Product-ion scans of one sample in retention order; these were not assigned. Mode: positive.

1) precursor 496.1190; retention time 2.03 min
(120.0788 82) (128.0378 66) (131.0717 69) (132.0424 218)
(132.0479 99) (136.0358 79) (140.0404 79) (146.0322 85)
(171.0281 62) (174.1089 85) (184.0550 118) (185.0502 270)
(186.9747 214) (195.1178 76) (221.0996 66) (230.1010 118)
(246.0142 79) (247.9830 72) (250.1212 76) (258.0516 85)
(259.0386 95) (263.1445 89) (285.1321 66) (293.1488 85)
(293.1581 62) (309.1528 79) (344.9629 66) (347.0970 999)
(348.0966 184) (374.0869 125) (374.1045 290) (374.1326 231)
(382.1397 62) (408.2123 72) (469.1020 66) (470.1377 76)

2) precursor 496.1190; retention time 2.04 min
(123.0456 73) (125.0810 129) (127.0534 83) (129.1100 73)
(132.0457 212) (166.0881 71) (172.0186 61) (177.0756 106)
(185.0424 61) (189.0856 63) (195.0863 68) (203.0627 267)
(206.1077 63) (209.0428 139) (273.9232 58) (279.1306 188)
(279.1469 83) (281.1548 164) (291.8025 73) (306.9998 83)
(307.0597 63) (313.1833 78) (319.1386 86) (337.1410 76)
(347.0727 106) (347.0980 999) (348.0911 68) (363.0797 71)
(366.7569 61) (374.1138 257) (375.1239 78) (380.8260 83)
(405.0009 179) (411.1919 83) (469.1512 111) (496.1256 98)

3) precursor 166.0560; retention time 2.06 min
(78.0322 41) (78.0407 45) (80.0466 43) (84.9616 999)
(91.0569 56) (98.0272 56) (103.0538 43) (105.0461 41)
(120.0821 338) (122.0278 51) (122.0414 43) (122.0466 45)
(123.0629 45) (124.0463 100) (124.0886 83) (126.0047 43)
(145.0662 41)

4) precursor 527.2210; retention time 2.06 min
(86.0982 110) (115.0389 79) (143.1265 191) (164.1058 118)
(168.0691 160) (188.0962 85) (199.9778 90) (203.1437 82)
(215.1555 194) (216.9998 68) (219.0004 121) (222.9350 68)
(232.1523 208) (243.0051 93) (243.1448 141) (244.0185 79)
(246.1485 127) (260.0968 124) (271.9947 68) (275.9924 208)
(277.0003 113) (281.1512 999) (283.1768 70) (301.1852 194)
(304.0342 70) (305.1010 68) (311.1600 262) (329.1754 99)
(330.1829 68) (347.1864 231) (378.0143 93) (380.1859 90)
(383.1299 96) (422.1917 70) (444.2168 79) (527.2186 70)

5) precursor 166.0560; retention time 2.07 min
(77.0354 63) (77.0413 52) (78.0309 60) (82.0238 49)
(84.9607 999) (84.9694 195) (92.0563 85) (93.0455 49)
(104.0461 80) (105.0412 49) (120.0055 55) (120.0443 55)
(120.0622 55) (120.0787 166) (120.0865 152) (121.0300 55)
(121.0395 112) (122.0293 49) (122.0399 49) (135.1022 162)

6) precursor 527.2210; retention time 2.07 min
(95.0469 67) (97.0311 88) (123.0540 118) (139.0409 78)
(168.0657 94) (169.9690 217) (194.1254 62) (196.1326 94)
(199.0696 64) (201.1296 70) (209.9520 99) (228.1208 72)
(237.0842 110) (246.1261 91) (246.1402 217) (253.1559 102)
(259.0843 75) (276.0006 501) (281.1475 999) (281.1641 276)
(301.1307 70) (301.1762 67) (311.1542 323) (311.1696 109)
(329.1738 199) (345.1689 64) (347.1786 73) (347.1916 192)
(378.0091 67) (405.1801 177) (407.1982 112) (409.2225 64)
(473.1649 70) (480.1978 94) (491.2276 107) (493.1326 118)

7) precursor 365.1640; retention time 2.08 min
(97.0323 73) (126.0670 58) (132.0466 96) (132.0997 44)
(144.0648 58) (144.0758 52) (156.0729 50) (164.1068 267)
(164.1157 114) (165.0227 61) (165.1148 96) (168.0661 184)
(170.0874 65) (179.1348 46) (182.0489 79) (182.1196 49)
(193.0909 46) (194.1301 108) (196.1321 61) (203.1374 53)
(204.0994 53) (212.1323 108) (214.1457 59) (230.1422 333)
(231.1373 75) (235.1495 110) (236.8575 44) (246.9877 45)
(248.1445 44) (259.0404 44) (265.1615 50) (269.0891 123)
(281.1495 999) (282.1546 78) (311.1608 123) (329.1729 55)

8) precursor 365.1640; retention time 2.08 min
(69.0359 40) (80.0199 54) (81.0383 93) (86.0976 80)
(122.0592 35) (122.0637 98) (128.1102 47) (138.0653 42)
(144.0638 36) (144.0744 54) (164.1066 346) (165.1076 36)
(168.0638 85) (176.0753 35) (194.1213 90) (196.1332 127)
(210.1146 80) (212.1290 145) (212.1484 95) (213.1345 55)
(216.0922 77) (220.8886 46) (230.1367 129) (230.1472 87)
(235.1468 67) (251.1895 50) (258.1424 44) (264.1196 45)
(264.1466 46) (265.1574 60) (266.1722 51) (281.1526 999)
(282.1613 70) (301.1796 40) (311.1642 73) (329.1675 106)

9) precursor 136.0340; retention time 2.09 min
(82.0680 98) (92.0242 111) (94.0345 44) (119.0369 999)
(120.0350 39) (120.0909 44) (121.0285 176) (121.0947 81)

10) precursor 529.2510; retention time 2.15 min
(116.0691 163) (127.0528 97) (141.9762 100) (172.0717 93)
(182.1020 212) (197.0761 152) (199.1169 282) (203.1365 122)
(205.1149 93) (216.0689 160) (216.0962 141) (219.0262 122)
(219.0545 108) (226.0193 200) (231.1188 122) (247.0412 152)
(255.1533 208) (258.1047 100) (275.0738 93) (281.1507 122)
(283.1566 93) (291.0970 126) (292.1425 119) (330.1791 134)
(349.1404 111) (351.1906 260) (380.0902 104) (380.1693 271)
(381.1651 122) (386.2264 145) (432.2193 999) (433.2196 270)
(433.2325 174) (477.2355 100) (495.2320 267) (511.2653 355)

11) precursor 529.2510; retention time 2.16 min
(87.0516 134) (153.0762 115) (157.1068 295) (158.0784 107)
(158.9983 129) (182.0666 80) (199.1162 143) (216.0959 220)
(239.1105 104) (247.9909 118) (265.1402 150) (272.1736 134)
(281.1618 88) (282.1605 91) (285.1172 110) (300.1686 166)
(321.1491 88) (329.0779 118) (332.2864 139) (339.2171 91)
(349.1218 142) (363.0010 110) (371.3861 158) (381.1425 96)
(387.2236 104) (388.1921 150) (397.1859 154) (397.2012 331)
(398.1863 174) (414.2095 437) (415.1959 204) (432.2211 999)
(433.2307 163) (485.2461 188) (495.2206 104) (511.2668 104)

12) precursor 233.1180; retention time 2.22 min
(56.0478 106) (56.0547 93) (74.0597 301) (74.0662 314)
(84.0489 113) (86.0982 999) (89.0337 75) (91.0510 151)
(93.0453 79) (98.1028 142) (102.0930 75) (105.0709 86)
(110.0788 95) (110.1043 120) (117.0635 75) (123.0485 66)
(129.0754 81) (130.0705 77) (132.0805 98) (132.0863 128)
(132.1066 97) (134.0911 92) (134.0979 161) (141.1414 66)
(142.1143 95) (142.1316 120) (143.0777 79) (144.0503 115)
(144.0809 185) (146.0606 79) (151.1337 99) (152.0120 93)
(156.0525 124) (169.1375 72) (188.0994 68) (215.1526 122)

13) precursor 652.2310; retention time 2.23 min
(85.0295 29) (91.0576 29) (124.0542 72) (144.0833 29)
(166.0852 70) (167.0877 32) (202.0903 37) (211.1334 29)
(244.0943 62) (244.1040 58) (264.1287 50) (292.1167 183)
(304.6927 80) (310.1309 999) (311.1327 147) (324.3313 31)
(342.1247 138) (342.1376 108) (369.1559 86) (370.9015 33)
(371.0512 31) (395.2772 33) (424.2354 34) (449.0990 32)
(449.7818 32) (472.1816 245) (473.1877 34) (473.2036 40)
(503.1194 37) (529.0764 32) (532.2583 38) (570.2780 83)
(580.2382 34) (589.2386 50) (606.2083 50) (634.2420 122)

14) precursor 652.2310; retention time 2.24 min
(87.0611 23) (97.0262 33) (120.0841 24) (145.0483 39)
(146.0824 28) (163.0624 23) (166.0865 95) (211.9752 25)
(217.0736 21) (237.0903 45) (244.0975 125) (264.1302 64)
(292.1133 99) (292.1252 168) (310.1293 999) (311.1328 24)
(324.1213 22) (342.0637 23) (342.1321 251) (372.0851 25)
(409.2030 48) (440.7767 32) (444.1676 24) (454.1795 45)
(457.5033 26) (458.1727 28) (472.1786 239) (472.2006 46)
(506.0930 27) (507.2280 39) (517.1044 30) (591.2388 36)
(634.2267 55) (634.2562 23) (635.2415 39) (644.7167 23)

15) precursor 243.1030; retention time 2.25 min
(68.0551 74) (84.0452 999) (86.0958 571) (96.0386 53)
(96.0468 188) (97.0298 113) (99.0429 69) (103.0430 60)
(107.0468 47) (108.0478 70) (109.0272 70) (112.1206 139)
(115.0437 34) (122.0315 46) (122.1016 38) (126.0490 41)
(126.0551 53) (126.0632 59) (127.0383 155) (128.0572 112)
(128.0750 53) (129.0757 51) (137.0361 38) (137.0453 40)
(137.0672 47) (139.0066 35) (144.0671 289) (146.0275 104)
(156.9635 42) (158.0547 44) (162.0795 38) (165.0138 43)
(178.1208 52) (183.0673 35) (198.0777 49) (226.1471 55)

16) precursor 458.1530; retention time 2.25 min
(92.0531 29) (116.0744 24) (123.0751 24) (127.0429 45)
(134.0772 23) (136.0702 28) (136.0782 38) (146.0675 47)
(152.0467 23) (152.0545 24) (180.0627 28) (185.0043 28)
(199.0706 27) (206.1017 35) (211.0621 30) (230.1368 23)
(244.1548 22) (260.1056 153) (266.0999 22) (277.1552 22)
(278.1158 999) (278.1268 272) (279.1244 168) (282.1336 23)
(298.0318 28) (303.0615 28) (307.1385 24) (308.1723 66)
(311.0094 22) (326.1354 22) (352.1428 25) (381.1119 26)
(412.1306 26) (415.1356 23) (440.1582 31) (440.1807 149)

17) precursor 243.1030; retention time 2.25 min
(60.0424 39) (68.0518 38) (69.0385 58) (83.0851 62)
(84.0454 999) (84.0851 68) (85.0375 48) (85.0489 39)
(86.0974 719) (87.0951 62) (91.0560 54) (95.0760 42)
(96.0408 75) (96.0480 165) (97.0268 144) (100.0756 41)
(100.1186 61) (108.0404 78) (112.1108 89) (114.9771 39)
(115.0380 90) (120.0902 77) (126.0614 76) (129.0729 70)
(132.1007 55) (133.1014 41) (141.0750 57) (144.0547 62)
(144.0671 153) (151.0424 73) (155.0804 42) (156.0339 62)
(168.0923 44) (198.0953 67) (199.1045 38) (226.1419 57)

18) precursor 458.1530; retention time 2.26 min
(74.0634 47) (109.0332 35) (152.0416 51) (152.0506 137)
(180.1037 57) (187.1112 52) (194.0500 47) (198.0703 31)
(198.0782 35) (210.0204 34) (213.1044 42) (215.1426 92)
(220.0902 36) (239.1476 43) (254.0781 39) (260.0940 47)
(260.1075 76) (266.7812 33) (278.1173 999) (279.1259 69)
(280.1117 54) (283.0844 36) (284.9846 33) (297.0387 37)
(308.1746 46) (341.0976 31) (354.0289 31) (362.0858 45)
(395.2095 54) (411.1474 64) (438.1404 37) (438.2104 45)
(440.1595 177) (440.1757 109) (442.0270 33) (455.2662 42)

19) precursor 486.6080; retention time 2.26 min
(123.0383 59) (123.0442 64) (132.0454 999) (133.0466 191)
(140.9865 41) (145.0622 52) (158.9950 193) (159.0044 44)
(171.1147 44) (172.1389 42) (180.1447 40) (187.0686 36)
(197.1357 92) (201.0144 79) (213.1240 55) (219.0187 271)
(225.1275 49) (242.1151 54) (244.1448 52) (248.0584 49)
(252.0989 55) (268.0464 68) (285.1096 47) (290.0319 57)
(293.0098 41) (298.1860 40) (324.1149 42) (350.0546 276)
(351.1625 36) (353.0543 75) (396.0812 40) (399.1775 37)
(405.1746 52) (410.0843 78) (410.0994 40) (445.1082 43)

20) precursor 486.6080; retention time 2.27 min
(98.9787 63) (123.0421 49) (123.0476 48) (125.0011 72)
(132.0420 999) (132.0514 523) (133.0532 101) (159.0008 429)
(161.0217 38) (164.0498 38) (196.0800 50) (197.1348 39)
(213.1316 194) (219.0188 401) (219.0285 85) (228.1133 41)
(236.9898 95) (246.0887 50) (261.0349 64) (279.0508 101)
(280.1124 50) (282.0930 52) (290.0321 203) (291.0352 53)
(314.0884 50) (329.1594 48) (349.0306 50) (350.0575 379)
(351.0498 41) (351.0601 141) (351.0757 40) (410.0704 124)
(411.0938 99) (412.0826 39) (428.1913 105) (470.2792 44)

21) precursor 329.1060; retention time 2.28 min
(70.0653 60) (85.0266 28) (91.0633 28) (97.0921 33)
(98.9856 28) (109.0294 26) (109.9497 24) (110.0704 27)
(115.0811 30) (120.0810 29) (123.0454 123) (124.0458 41)
(132.0450 999) (132.0791 28) (133.0461 40) (133.0573 88)
(133.0720 40) (133.0880 34) (136.0551 24) (145.0573 59)
(156.0773 47) (167.0978 25) (172.0894 47) (187.0978 32)
(195.0977 41) (197.1050 28) (198.0943 26) (199.0834 38)
(215.1303 30) (229.1005 28) (245.0983 30) (245.1144 39)
(248.0021 26) (265.1284 98) (293.1287 24) (312.1331 39)

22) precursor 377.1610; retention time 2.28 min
(86.1009 87) (111.0513 61) (116.0698 148) (134.9306 63)
(136.0647 61) (138.0529 94) (142.0569 98) (150.0895 178)
(173.1325 82) (180.1085 107) (183.0763 119) (197.1315 77)
(198.1120 97) (209.9579 65) (215.1413 153) (216.1235 999)
(216.9816 83) (235.1442 74) (242.1012 134) (242.1139 82)
(244.1587 65) (245.1603 71) (258.1409 93) (260.0933 63)
(275.9961 107) (277.0085 74) (280.1249 499) (281.1329 93)
(290.7358 72) (293.1524 494) (294.1688 68) (302.0127 68)
(323.1543 73) (341.1659 248) (341.1750 119) (359.1950 93)

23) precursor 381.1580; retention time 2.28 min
(81.0497 94) (86.0984 81) (124.0751 48) (127.1267 51)
(132.0499 75) (132.0985 189) (136.0762 70) (141.1060 162)
(144.9294 76) (156.0772 69) (169.0966 146) (169.1362 97)
(170.0517 50) (172.0971 56) (173.1204 111) (173.1340 60)
(183.1174 72) (193.0737 54) (201.1238 201) (201.1399 122)
(202.1469 70) (206.1710 133) (210.1110 160) (213.1212 82)
(213.1300 129) (235.1435 56) (251.1380 57) (252.1047 83)
(252.1467 48) (258.1354 66) (272.1069 72) (279.1348 72)
(297.1496 999) (298.1491 117) (300.1422 127) (364.1873 81)

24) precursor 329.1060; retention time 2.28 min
(70.0684 38) (74.0650 30) (81.0341 34) (84.0843 26)
(85.0283 56) (97.0280 72) (120.0830 31) (121.0835 39)
(123.0440 184) (124.0749 29) (127.0404 58) (127.0862 28)
(132.0456 999) (133.0512 49) (133.0857 36) (134.0731 22)
(136.0595 20) (141.1140 56) (144.0651 39) (145.0497 28)
(145.0600 38) (146.0414 24) (152.0639 22) (162.1084 22)
(171.0845 41) (183.0367 41) (185.0973 42) (200.0969 22)
(211.9677 24) (221.1081 24) (235.1582 30) (240.1111 50)
(245.1001 26) (248.1512 41) (265.1234 31) (312.1452 43)

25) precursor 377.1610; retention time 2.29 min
(70.0640 102) (86.0981 102) (101.0745 138) (114.0571 168)
(116.0700 337) (128.0688 198) (129.0825 102) (137.0437 145)
(138.0621 222) (150.0917 417) (152.1095 147) (173.0688 114)
(183.0761 308) (185.9739 145) (187.1179 114) (194.0837 140)
(198.1108 192) (199.1252 105) (216.1209 657) (216.1338 638)
(217.1332 102) (219.0753 109) (227.1561 130) (245.1606 116)
(268.1032 190) (271.9961 128) (275.9966 515) (280.1308 999)
(293.1464 730) (293.1585 542) (294.1560 535) (296.1604 126)
(341.1705 541) (342.1812 135) (359.1809 116) (360.1669 119)

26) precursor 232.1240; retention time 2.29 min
(56.0487 50) (74.0614 160) (83.0894 77) (84.0453 44)
(85.0341 70) (97.0643 303) (97.0699 314) (98.0282 58)
(98.0696 54) (104.0687 209) (109.0689 46) (114.0557 87)
(116.0474 54) (119.0462 56) (129.0795 46) (130.0329 89)
(130.0628 135) (132.0672 201) (136.0625 999) (137.0676 46)
(146.0476 52) (146.0588 46) (152.0752 68) (152.1068 48)
(158.0658 89) (162.1052 91) (164.0135 48) (165.1099 48)
(174.0460 48) (174.0905 50) (174.1113 52) (177.0924 64)
(186.0521 102) (187.0925 60) (214.1470 234) (215.1445 48)

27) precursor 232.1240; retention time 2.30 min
(70.0697 53) (72.0468 61) (79.0517 52) (79.0565 37)
(85.0021 34) (85.0322 68) (87.0458 94) (97.0638 246)
(112.1168 105) (114.0499 52) (115.0609 34) (117.0652 54)
(119.0406 54) (122.1067 38) (130.0670 41) (130.9760 46)
(132.1067 34) (133.0646 79) (136.0629 999) (144.0860 118)
(158.0627 64) (161.0533 67) (161.0828 75) (166.0036 41)
(168.0099 35) (170.1271 38) (173.0748 50) (174.0829 53)
(186.0994 47) (186.1548 52) (188.0934 126) (189.1134 35)
(214.1431 52) (214.1536 74) (215.1477 54) (232.1250 334)

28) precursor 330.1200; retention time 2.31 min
(86.0974 179) (98.9756 139) (112.1118 209) (116.0779 179)
(123.0409 307) (124.0478 113) (128.0800 135) (129.0676 113)
(130.0886 168) (132.0394 566) (132.0495 999) (133.0456 179)
(136.0719 183) (141.1091 113) (144.0715 128) (144.0838 150)
(146.0665 110) (152.0705 143) (153.0548 165) (154.1210 113)
(158.9852 220) (158.9978 750) (160.0677 150) (167.0766 113)
(168.0952 135) (171.0501 113) (201.0077 326) (204.0869 128)
(212.1066 113) (214.0945 161) (221.0211 139) (227.1373 124)
(229.0315 201) (235.1057 121) (242.8350 113) (312.1429 249)

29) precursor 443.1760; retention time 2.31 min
(102.0945 114) (127.0431 115) (148.0702 90) (150.0874 139)
(150.0949 231) (164.1067 105) (180.1046 304) (182.0583 92)
(182.1205 87) (198.1174 117) (199.1219 299) (214.0968 143)
(216.1232 283) (216.1320 120) (217.1309 299) (232.1193 85)
(250.2832 175) (260.0909 348) (261.0949 95) (293.0647 92)
(298.1435 85) (308.0706 117) (308.1060 126) (308.1237 95)
(308.1885 109) (316.2036 100) (326.1358 105) (359.1525 939)
(359.1707 999) (360.1642 165) (373.1462 109) (389.1592 233)
(390.1788 296) (401.1513 107) (407.1766 214) (408.1877 135)

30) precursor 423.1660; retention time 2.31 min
(70.0675 98) (86.1002 65) (99.0519 63) (112.1129 385)
(132.1012 62) (142.0453 92) (145.0471 74) (155.0745 65)
(169.9719 62) (180.0655 149) (192.0690 82) (197.1227 96)
(210.1225 144) (212.0982 75) (215.0491 66) (234.0702 87)
(238.0912 63) (243.1388 184) (244.1327 72) (244.1529 999)
(244.1653 263) (249.1532 96) (253.1195 74) (258.1353 86)
(262.1609 106) (263.1786 74) (264.0583 62) (274.0290 99)
(275.1439 91) (321.1412 142) (337.8477 103) (339.1560 224)
(364.1544 84) (406.1573 70) (406.2113 516) (423.1722 103)

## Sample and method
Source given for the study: cover crops
Preparation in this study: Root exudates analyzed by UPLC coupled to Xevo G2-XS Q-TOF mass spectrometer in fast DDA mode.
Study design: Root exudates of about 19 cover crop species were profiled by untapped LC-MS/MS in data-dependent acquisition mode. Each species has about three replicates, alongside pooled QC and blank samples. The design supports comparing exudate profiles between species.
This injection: material: root exudate
Data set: CoverCrop RootExudates LCMS/MS DDA
Keywords: cover crops
